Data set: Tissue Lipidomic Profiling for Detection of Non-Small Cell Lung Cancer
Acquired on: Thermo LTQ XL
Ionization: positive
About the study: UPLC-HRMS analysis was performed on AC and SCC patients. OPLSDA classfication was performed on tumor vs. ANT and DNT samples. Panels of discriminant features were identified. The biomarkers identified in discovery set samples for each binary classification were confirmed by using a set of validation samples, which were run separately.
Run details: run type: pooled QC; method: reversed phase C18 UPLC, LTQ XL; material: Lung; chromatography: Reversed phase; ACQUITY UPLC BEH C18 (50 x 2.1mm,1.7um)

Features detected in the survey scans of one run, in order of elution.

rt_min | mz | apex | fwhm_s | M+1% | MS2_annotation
8.72 | 198.151 | 1.0e5 | 25 | - |
8.72 | 190.399 | 5.7e4 | 20 | - |
8.72 | 189.348 | 1.9e4 | 34 | - |
8.72 | 766.713 | 1.9e4 | 20 | - |
8.72 | 1230.414 | 1.8e4 | 68 | - |
8.72 | 189.356 | 1.7e4 | 55 | - |
8.72 | 189.331 | 1.7e4 | 34 | - |
8.72 | 189.350 | 1.6e4 | 98 | - |
8.80 | 810.601 | 4.2e7 | 20 | 52 |
8.80 | 836.614 | 1.7e6 | 20 | 42 |
8.80 | 760.610 | 2.9e5 | 40 | 76 |
8.80 | 760.632 | 1.8e5 | 25 | - |
8.80 | 760.534 | 1.7e5 | 25 | 59 |
8.80 | 768.550 | 1.5e5 | 20 | - |
8.80 | 760.524 | 1.5e5 | 26 | 46 |
8.80 | 811.579 | 1.0e5 | 20 | - |
8.80 | 200.031 | 8.0e4 | 25 | - |
8.80 | 706.573 | 6.6e4 | 34 | 28 |
8.80 | 798.538 | 4.7e4 | 31 | 61 |
8.80 | 634.538 | 4.0e4 | 26 | - |
8.80 | 198.069 | 2.3e4 | 65 | - |
8.80 | 198.231 | 2.1e4 | 46 | - |
8.88 | 757.623 | 1.2e6 | 21 | 37 |
8.88 | 738.543 | 8.0e5 | 21 | - |
8.88 | 783.637 | 4.8e5 | 21 | 47 |
8.88 | 770.604 | 2.1e5 | 26 | 43 |
8.88 | 810.560 | 1.2e5 | 20 | - |
8.88 | 795.569 | 1.1e5 | 21 | - |
8.97 | 750.544 | 2.1e6 | 23 | 47 |
8.97 | 746.569 | 1.3e5 | 33 | - |
8.97 | 732.589 | 5.7e4 | 18 | 45 |
8.97 | 836.539 | 2.1e4 | 31 | - |
9.07 | 813.618 | 2.9e6 | 19 | 19 |
9.07 | 794.604 | 2.4e6 | 24 | 44 |
9.07 | 814.557 | 1.3e6 | 24 | 37 |
9.07 | 809.652 | 8.8e5 | 18 | 39 |
9.07 | 726.543 | 8.6e5 | 19 | 37 |
9.07 | 838.556 | 2.7e5 | 29 | 39 |
9.07 | 776.558 | 1.8e5 | 18 | - |
9.07 | 862.628 | 7.9e4 | 24 | 60 |
9.07 | 834.596 | 3.5e4 | 24 | - |
9.07 | 680.479 | 3.5e4 | 51 | - |
9.07 | 746.533 | 3.0e4 | 36 | - |
9.07 | 820.581 | 2.8e4 | 43 | - |
9.17 | 786.601 | 9.0e7 | 25 | 48 |
9.17 | 808.579 | 1.9e5 | 25 | 43 |
9.17 | 787.569 | 1.8e5 | 25 | - |
9.17 | 787.643 | 1.7e5 | 35 | 22 |
9.17 | 824.553 | 1.5e5 | 25 | 46 |
9.17 | 196.652 | 1.1e5 | 31 | - |
9.17 | 932.619 | 1.1e5 | 25 | 53 |
9.17 | 198.148 | 7.7e4 | 36 | - |
9.17 | 787.531 | 6.1e4 | 25 | - |
9.17 | 196.903 | 4.7e4 | 25 | - |
9.17 | 797.587 | 4.3e4 | 25 | - |
9.17 | 412.776 | 3.5e4 | 19 | - |
9.17 | 800.108 | 3.0e4 | 51 | - |
9.17 | 189.367 | 1.7e4 | 86 | - |
9.17 | 200.024 | 1.5e4 | 36 | - |
9.28 | 738.543 | 1.8e6 | 19 | 41 | C42H77NO7P+
9.28 | 764.558 | 1.2e5 | 25 | 30 |
9.28 | 787.632 | 1.1e5 | 41 | 33 |
9.28 | 786.667 | 1.1e5 | 25 | 51 |
9.28 | 786.648 | 9.6e4 | 41 | 80 |
9.28 | 658.538 | 8.0e4 | 25 | - |
9.28 | 786.443 | 6.2e4 | 19 | - |
9.28 | 870.550 | 5.1e4 | 25 | - |
9.28 | 786.452 | 5.0e4 | 25 | 99 |
9.28 | 906.603 | 4.9e4 | 32 | - |
9.28 | 786.836 | 3.0e4 | 25 | - |
9.28 | 1169.938 | 2.2e4 | 35 | - |
9.39 | 718.538 | 5.7e6 | 19 | 41 | PE 34:1, C39H76NO8P [M+H]+
9.39 | 748.585 | 3.5e6 | 25 | 42 |
9.39 | 540.533 | 1.3e5 | 46 | - |
9.39 | 684.554 | 5.7e4 | 32 | - |
9.39 | 103.111 | 1.6e4 | 52 | - |
9.39 | 200.036 | 1.5e4 | 25 | - |
9.48 | 768.554 | 2.5e7 | 27 | 47 |
9.48 | 794.567 | 1.3e6 | 27 | 38 |
9.48 | 820.619 | 5.3e5 | 27 | 42 |
9.48 | 1488.092 | 3.1e5 | 40 | - |
9.48 | 772.568 | 3.0e4 | 40 | - |
9.59 | 796.620 | 2.5e6 | 27 | 46 |
9.59 | 684.202 | 1.1e6 | 21 | 62 |
9.59 | 822.636 | 1.0e6 | 27 | 42 |
9.59 | 733.621 | 2.5e5 | 21 | - |
9.73 | 718.574 | 1.2e7 | 21 | 44 |
9.73 | 776.558 | 5.0e6 | 21 | 49 |
9.73 | 836.615 | 1.3e6 | 21 | 49 |
9.73 | 721.581 | 9.5e4 | 21 | - |
9.73 | 1494.128 | 8.0e4 | 52 | - |
9.84 | 812.616 | 1.5e7 | 19 | 51 |
9.84 | 744.589 | 8.8e6 | 35 | 48 |
9.84 | 752.558 | 8.4e6 | 28 | 49 |
9.84 | 882.605 | 9.5e5 | 28 | 39 |
9.84 | 840.573 | 7.1e5 | 49 | 40 |
9.84 | 770.568 | 3.2e5 | 19 | 41 |
9.84 | 714.542 | 6.3e4 | 28 | - |
9.84 | 1497.146 | 6.3e4 | 55 | - |
9.84 | 835.665 | 5.1e4 | 40 | - |
9.84 | 766.570 | 2.7e4 | 40 | - |
9.94 | 744.558 | 9.7e6 | 27 | 46 |
9.94 | 1497.103 | 2.8e5 | 19 | - |
9.94 | 1489.096 | 2.5e5 | 40 | - |
9.94 | 745.615 | 1.4e5 | 27 | 53 |
9.94 | 834.595 | 5.9e4 | 27 | - |
9.94 | 198.146 | 4.9e4 | 35 | - |
9.94 | 766.534 | 2.6e4 | 34 | - |
9.94 | 746.535 | 1.5e4 | 56 | - |
10.05 | 774.600 | 5.7e6 | 28 | 47 |
10.05 | 778.573 | 9.4e5 | 28 | 40 |
10.05 | 838.630 | 5.3e5 | 34 | 52 |
10.05 | 824.614 | 2.6e5 | 34 | 44 |
10.05 | 797.650 | 2.5e5 | 28 | 44 |
10.05 | 801.617 | 1.4e5 | 58 | - |
10.05 | 846.633 | 4.8e4 | 42 | - |
10.18 | 746.606 | 1.5e7 | 29 | 47 |
10.18 | 720.591 | 8.7e6 | 29 | 44 |
10.18 | 634.540 | 1.6e6 | 29 | 40 |
10.18 | 655.468 | 1.8e5 | 29 | - |
10.18 | 829.676 | 1.1e5 | 41 | 47 |
10.18 | 886.664 | 8.0e4 | 22 | - |
10.18 | 771.634 | 5.4e4 | 28 | - |
10.18 | 908.618 | 4.1e4 | 35 | 53 |
10.18 | 1498.150 | 2.9e4 | 45 | - |
10.18 | 747.573 | 2.4e4 | 41 | - |
10.30 | 796.621 | 5.6e6 | 22 | 51 |
10.30 | 660.555 | 1.3e6 | 29 | 38 |
10.30 | 822.635 | 5.9e5 | 29 | 33 |
10.30 | 681.483 | 1.0e5 | 29 | 42 |
10.30 | 746.637 | 8.3e4 | 29 | 51 |
10.30 | 688.586 | 3.7e4 | 22 | - |
10.30 | 768.585 | 3.7e4 | 29 | - |
10.30 | 746.666 | 3.0e4 | 29 | - |
10.30 | 186.654 | 2.1e4 | 29 | - |
10.30 | 605.548 | 2.1e4 | 48 | - |
10.42 | 772.621 | 2.3e6 | 30 | 45 |
10.42 | 770.605 | 8.3e5 | 57 | 42 |
10.42 | 790.532 | 4.2e4 | 74 | - |
10.42 | 386.353 | 3.4e4 | 111 | - |
10.42 | 675.674 | 2.1e4 | 45 | 64 |
10.54 | 790.559 | 6.9e6 | 69 | 46 |
10.54 | 794.569 | 6.7e5 | 23 | 36 |
10.54 | 848.651 | 4.9e5 | 30 | 40 |
10.54 | 800.614 | 3.8e5 | 30 | - |
10.54 | 816.572 | 1.6e5 | 75 | 40 |
10.54 | 686.570 | 6.8e4 | 37 | 38 |
10.54 | 827.660 | 4.7e4 | 39 | 41 |
10.54 | 189.102 | 3.9e4 | 69 | - |
10.54 | 802.619 | 3.9e4 | 72 | - |
10.54 | 828.502 | 2.7e4 | 111 | - |
10.54 | 877.545 | 2.3e4 | 69 | - |
10.54 | 1499.152 | 1.9e4 | 58 | - |
10.54 | 740.558 | 1.7e4 | 39 | - |
10.69 | 752.559 | 1.8e7 | 31 | 47 |
10.69 | 838.632 | 5.0e6 | 31 | 53 |
10.69 | 778.574 | 1.6e6 | 31 | 44 |
10.69 | 770.569 | 1.2e6 | 23 | 39 |
10.69 | 1456.098 | 2.3e5 | 24 | - |
10.69 | 732.589 | 8.9e4 | 31 | 44 |
10.69 | 774.538 | 4.3e4 | 45 | - |
10.69 | 703.571 | 2.1e4 | 61 | - |
10.69 | 826.630 | 1.5e4 | 62 | - |
10.80 | 702.543 | 8.1e6 | 24 | 43 | C39H77NO7P+
10.80 | 610.540 | 3.3e6 | 33 | 40 |
10.80 | 812.615 | 5.7e5 | 33 | 40 |
10.80 | 631.469 | 4.4e5 | 24 | 24 |
10.80 | 1492.092 | 2.1e5 | 33 | 77 |
10.80 | 732.553 | 1.9e5 | 33 | 36 |
10.80 | 615.494 | 1.3e5 | 24 | - |
10.80 | 1480.107 | 1.1e5 | 24 | - |
10.80 | 799.638 | 1.0e5 | 33 | - |
10.80 | 1482.111 | 4.6e4 | 15 | - |
10.80 | 790.521 | 2.7e4 | 56 | 63 |
10.80 | 200.038 | 2.4e4 | 72 | - |
10.80 | 759.570 | 2.3e4 | 48 | - |
10.94 | 384.347 | 2.1e6 | 117 | 24 |
10.94 | 637.559 | 1.3e6 | 33 | - |
10.94 | 804.587 | 5.8e4 | 24 | 51 |
10.94 | 810.633 | 2.2e4 | 49 | - |
11.09 | 429.404 | 3.8e5 | 32 | 17 |
11.09 | 102.127 | 2.4e5 | 150 | - |
11.09 | 824.650 | 1.5e5 | 24 | 40 |
11.09 | 338.341 | 1.3e5 | 84 | - |
11.09 | 406.328 | 1.2e5 | 32 | - |
11.09 | 734.604 | 8.9e4 | 32 | 45 |
11.09 | 422.302 | 7.9e4 | 32 | 15 |
11.09 | 174.160 | 4.5e4 | 32 | - |
11.09 | 874.665 | 1.8e4 | 48 | - |
11.23 | 728.559 | 2.4e6 | 45 | 45 |
11.23 | 785.654 | 2.1e6 | 30 | 45 |
11.23 | 780.589 | 1.1e5 | 20 | 55 |
11.23 | 762.625 | 8.2e4 | 26 | - |
11.23 | 756.580 | 7.2e4 | 32 | - |
11.23 | 842.588 | 2.7e4 | 92 | 44 |
11.34 | 762.602 | 1.6e7 | 26 | 47 |
11.34 | 766.573 | 1.5e5 | 26 | 38 |
11.34 | 864.644 | 1.1e5 | 26 | 48 |
11.34 | 784.583 | 5.7e4 | 20 | - |
11.34 | 788.688 | 5.0e4 | 39 | 49 |
11.34 | 788.538 | 4.6e4 | 47 | - |
11.34 | 758.604 | 4.2e4 | 54 | 43 |
11.43 | 759.639 | 3.1e6 | 23 | 44 |
11.43 | 814.631 | 2.1e6 | 48 | 47 |
11.43 | 796.584 | 1.7e6 | 23 | 41 |
11.43 | 788.643 | 2.4e5 | 39 | 49 |
11.43 | 788.652 | 2.3e5 | 31 | 34 |
11.43 | 788.577 | 1.7e5 | 39 | 43 |
11.43 | 789.644 | 1.3e5 | 57 | 25 |
11.43 | 788.708 | 5.9e4 | 31 | 48 |
11.43 | 788.509 | 4.5e4 | 31 | 53 |
11.43 | 788.524 | 4.5e4 | 31 | - |
11.43 | 788.450 | 3.6e4 | 23 | - |
11.43 | 197.407 | 3.0e4 | 31 | - |
11.43 | 800.136 | 1.6e4 | 95 | - |
11.53 | 788.618 | 4.6e7 | 31 | 49 |
11.53 | 811.668 | 1.3e7 | 24 | 52 |
11.53 | 838.629 | 2.5e5 | 24 | 40 |
11.53 | 810.596 | 1.6e5 | 31 | 41 |
11.53 | 592.565 | 1.2e5 | 24 | 36 |
11.53 | 826.568 | 1.1e5 | 24 | 42 |
11.53 | 197.157 | 6.0e4 | 31 | - |
11.53 | 283.747 | 5.7e4 | 31 | - |
11.53 | 618.579 | 4.8e4 | 24 | 31 |
11.53 | 200.033 | 3.4e4 | 48 | - |
11.53 | 807.587 | 3.0e4 | 24 | - |
11.53 | 833.646 | 3.0e4 | 24 | - |
11.53 | 1171.952 | 2.8e4 | 24 | - |
11.53 | 812.701 | 2.7e4 | 24 | - |
11.53 | 872.565 | 2.7e4 | 31 | 53 |
11.53 | 200.036 | 2.3e4 | 74 | - |
11.53 | 413.784 | 2.1e4 | 24 | - |
11.53 | 202.919 | 1.8e4 | 24 | - |
11.53 | 788.382 | 1.8e4 | 23 | - |
11.53 | 904.581 | 1.7e4 | 24 | - |
11.62 | 785.655 | 3.3e6 | 27 | 48 |
11.62 | 798.634 | 1.2e5 | 27 | 44 |
11.62 | 770.569 | 1.0e5 | 27 | - |
11.62 | 734.604 | 6.8e4 | 27 | - |
11.62 | 198.153 | 4.2e4 | 90 | - |
11.62 | 834.651 | 3.1e4 | 27 | - |
11.62 | 425.310 | 1.9e4 | 27 | 67 |
11.74 | 778.575 | 4.7e5 | 25 | 37 |
11.74 | 186.043 | 1.2e5 | 153 | - |
11.74 | 645.600 | 9.6e4 | 25 | 15 |
11.74 | 837.681 | 8.4e4 | 42 | 51 |
11.74 | 730.574 | 7.5e4 | 36 | 37 |
11.74 | 890.660 | 2.5e4 | 33 | - |
11.88 | 840.645 | 1.3e5 | 42 | 45 |
11.88 | 822.633 | 8.7e4 | 34 | - |
11.88 | 1263.826 | 5.1e4 | 25 | - |
11.88 | 760.620 | 3.5e4 | 39 | - |
11.88 | 850.666 | 2.0e4 | 51 | - |
11.88 | 676.677 | 1.8e4 | 87 | - |
12.04 | 754.574 | 5.0e5 | 35 | 36 |
12.04 | 598.575 | 3.2e4 | 56 | 38 |
12.04 | 184.073 | 2.5e4 | 139 | - |
12.19 | 822.598 | 9.8e4 | 43 | 41 |
12.19 | 766.572 | 7.1e4 | 34 | - |
12.19 | 644.559 | 3.0e4 | 34 | - |
12.19 | 714.601 | 1.8e4 | 25 | - |
12.19 | 774.562 | 1.5e4 | 60 | 56 |
12.33 | 746.570 | 1.1e7 | 34 | 45 | C41H81NO8P+
12.33 | 772.584 | 4.4e5 | 34 | 37 |
12.33 | 662.571 | 4.1e5 | 25 | 34 |
12.33 | 102.127 | 2.9e5 | 51 | - |
12.33 | 686.571 | 2.5e5 | 25 | - |
12.33 | 716.558 | 1.8e5 | 25 | 41 |
12.33 | 776.615 | 1.5e5 | 34 | 34 |
12.33 | 796.583 | 1.2e5 | 25 | - |
12.33 | 768.550 | 5.8e4 | 43 | 47 |
12.33 | 804.572 | 1.9e4 | 153 | - |
12.45 | 688.586 | 9.8e4 | 34 | 47 |
12.45 | 808.663 | 4.9e4 | 34 | - |
12.45 | 624.554 | 3.7e4 | 34 | - |
12.45 | 709.514 | 2.2e4 | 34 | - |
12.60 | 824.651 | 2.2e5 | 34 | 38 |
12.60 | 141.113 | 2.3e4 | 160 | - |
12.75 | 799.669 | 1.1e6 | 27 | 49 |
12.75 | 758.222 | 9.4e5 | 27 | 70 |
12.75 | 186.043 | 1.3e5 | 261 | - |
12.75 | 167.012 | 1.2e5 | 153 | 3 |
12.75 | 103.122 | 5.7e4 | 148 | - |
12.75 | 620.559 | 4.4e4 | 43 | - |
12.75 | 848.649 | 3.7e4 | 36 | 47 |
12.75 | 798.599 | 3.1e4 | 36 | - |
12.90 | 780.591 | 2.5e6 | 36 | 50 | C45H83NO7P+
12.90 | 831.695 | 5.2e5 | 27 | 45 |
12.90 | 813.684 | 5.0e5 | 36 | 45 |
12.90 | 772.621 | 4.2e5 | 36 | 33 |
12.90 | 746.603 | 7.1e4 | 52 | 33 |
12.90 | 822.635 | 2.8e4 | 44 | - |
13.05 | 773.652 | 2.8e5 | 36 | - |
13.05 | 125.986 | 4.0e4 | 153 | - |
13.05 | 1354.889 | 3.5e4 | 27 | 77 |
13.05 | 1337.865 | 2.9e4 | 27 | 96 |
13.05 | 874.666 | 2.7e4 | 62 | 57 |
13.05 | 798.634 | 1.8e4 | 80 | - |
13.19 | 802.630 | 1.6e5 | 36 | 34 |
13.19 | 174.160 | 8.0e4 | 140 | - |
13.19 | 825.681 | 7.0e4 | 45 | 55 |
13.19 | 866.661 | 5.8e4 | 36 | 47 |
13.19 | 304.299 | 4.9e4 | 197 | 18 |
13.19 | 754.572 | 2.2e4 | 27 | - |
13.34 | 662.572 | 8.3e6 | 35 | 46 | DG 38:4, C41H72O5 [M+NH4]+
13.34 | 683.500 | 7.2e5 | 35 | 36 |
13.34 | 690.602 | 6.4e5 | 35 | 44 |
13.34 | 748.621 | 6.3e5 | 27 | 37 |
13.34 | 667.526 | 3.8e5 | 35 | 33 |
13.34 | 850.667 | 2.9e5 | 35 | 43 |
13.34 | 688.586 | 1.5e5 | 27 | 38 |
13.34 | 829.677 | 7.9e4 | 36 | 48 |
13.34 | 132.101 | 4.2e4 | 295 | - |
13.49 | 612.556 | 9.7e5 | 36 | 40 | DG 34:1, C37H70O5 [M+NH4]+
13.49 | 782.604 | 2.9e5 | 27 | 39 |
13.49 | 633.484 | 1.4e5 | 36 | - |
13.49 | 617.510 | 9.3e4 | 36 | - |
13.49 | 640.587 | 9.1e4 | 44 | - |
13.64 | 774.637 | 6.3e5 | 35 | 43 |
13.64 | 824.651 | 2.2e5 | 35 | 36 |
13.64 | 436.341 | 2.5e4 | 105 | - |
13.64 | 332.330 | 2.4e4 | 155 | 25 |
13.79 | 429.404 | 7.7e5 | 140 | 23 |
13.79 | 876.684 | 4.4e5 | 26 | 49 |
13.79 | 102.127 | 3.5e5 | 85 | - |
13.79 | 406.328 | 2.4e5 | 155 | - |
13.79 | 422.302 | 1.4e5 | 148 | - |
13.79 | 806.604 | 1.3e5 | 26 | 37 |
13.79 | 104.106 | 1.6e4 | 96 | - |
13.93 | 730.575 | 3.4e6 | 27 | 47 | C41H81NO7P+
13.93 | 638.571 | 1.9e6 | 34 | 45 | DG 36:2, C39H72O5 [M+NH4]+
13.93 | 780.590 | 6.0e5 | 27 | 40 |
13.93 | 659.500 | 3.5e5 | 49 | 32 |
13.93 | 826.667 | 3.0e5 | 34 | 35 |
13.93 | 643.526 | 2.3e5 | 27 | 25 |
13.93 | 666.601 | 1.1e5 | 35 | - |
13.93 | 654.565 | 3.0e4 | 40 | - |
13.93 | 767.685 | 2.7e4 | 129 | - |
13.93 | 752.556 | 2.6e4 | 34 | - |
14.08 | 800.653 | 1.3e5 | 34 | 42 |
14.08 | 756.589 | 1.1e5 | 41 | 50 |
14.08 | 761.586 | 2.5e4 | 85 | - |
14.20 | 813.686 | 3.9e7 | 31 | 52 |
14.20 | 787.670 | 5.1e6 | 22 | 51 |
14.20 | 816.646 | 6.2e5 | 22 | 31 |
14.20 | 842.661 | 3.0e5 | 22 | - |
14.20 | 426.318 | 4.0e4 | 49 | - |
14.20 | 198.147 | 3.5e4 | 58 | - |
14.32 | 620.597 | 1.1e6 | 40 | - |
14.32 | 664.587 | 8.7e5 | 32 | 39 |
14.32 | 839.699 | 8.5e5 | 22 | - |
14.32 | 121.122 | 2.7e5 | 94 | - |
14.32 | 844.604 | 2.4e5 | 58 | 38 |
14.32 | 866.660 | 3.8e4 | 31 | - |
14.45 | 818.588 | 2.2e5 | 49 | 35 |
14.45 | 808.620 | 1.0e5 | 33 | 43 |
14.45 | 824.614 | 8.0e4 | 41 | 46 |
14.45 | 812.688 | 7.5e4 | 59 | - |
14.45 | 675.674 | 7.4e4 | 33 | 45 |
14.45 | 894.690 | 4.6e4 | 33 | - |
14.45 | 903.701 | 4.5e4 | 41 | - |
14.45 | 870.619 | 3.7e4 | 59 | 49 |
14.45 | 680.581 | 3.0e4 | 40 | - |
14.45 | 740.637 | 1.9e4 | 35 | - |
14.61 | 876.680 | 7.6e4 | 35 | - |
14.61 | 690.601 | 4.8e4 | 26 | - |
14.61 | 522.595 | 2.5e4 | 61 | 34 |
14.61 | 766.654 | 1.8e4 | 63 | - |
14.76 | 878.700 | 9.6e5 | 36 | 49 |
14.76 | 852.684 | 7.3e5 | 36 | 40 |
14.76 | 834.637 | 5.4e5 | 36 | - |
14.76 | 828.683 | 3.0e5 | 27 | - |
14.76 | 680.479 | 8.4e4 | 51 | 35 |
14.76 | 598.575 | 8.3e4 | 63 | 32 |
14.76 | 667.605 | 6.6e4 | 76 | - |
14.76 | 905.715 | 4.8e4 | 46 | - |
14.76 | 832.603 | 2.3e4 | 36 | 32 |
14.76 | 708.509 | 1.7e4 | 63 | 67 |
14.91 | 648.629 | 4.8e6 | 27 | - |
14.91 | 854.699 | 3.4e5 | 27 | - |
14.91 | 810.636 | 1.4e5 | 36 | - |
14.91 | 844.676 | 1.4e5 | 27 | - |
14.91 | 784.619 | 5.7e4 | 27 | - |
14.91 | 656.581 | 4.0e4 | 45 | - |
15.06 | 815.701 | 6.2e6 | 36 | 51 |
15.06 | 841.715 | 4.2e5 | 36 | 36 |
15.06 | 102.127 | 4.0e5 | 45 | - |
15.06 | 872.636 | 1.3e5 | 45 | 43 |
15.06 | 896.709 | 7.3e4 | 36 | 53 |
15.06 | 622.612 | 3.7e4 | 54 | - |
15.06 | 682.596 | 1.9e4 | 53 | - |
15.21 | 846.621 | 5.1e5 | 36 | 33 |
15.21 | 829.711 | 1.7e5 | 54 | 45 |
15.21 | 906.728 | 2.8e4 | 36 | - |
15.21 | 898.651 | 1.6e4 | 44 | 77 |
15.36 | 121.122 | 3.9e5 | 62 | - |
15.36 | 880.714 | 1.6e5 | 35 | 48 |
15.36 | 856.713 | 1.2e5 | 35 | 46 |
15.36 | 170.066 | 7.5e4 | 302 | - |
15.36 | 684.612 | 7.5e4 | 35 | 37 |
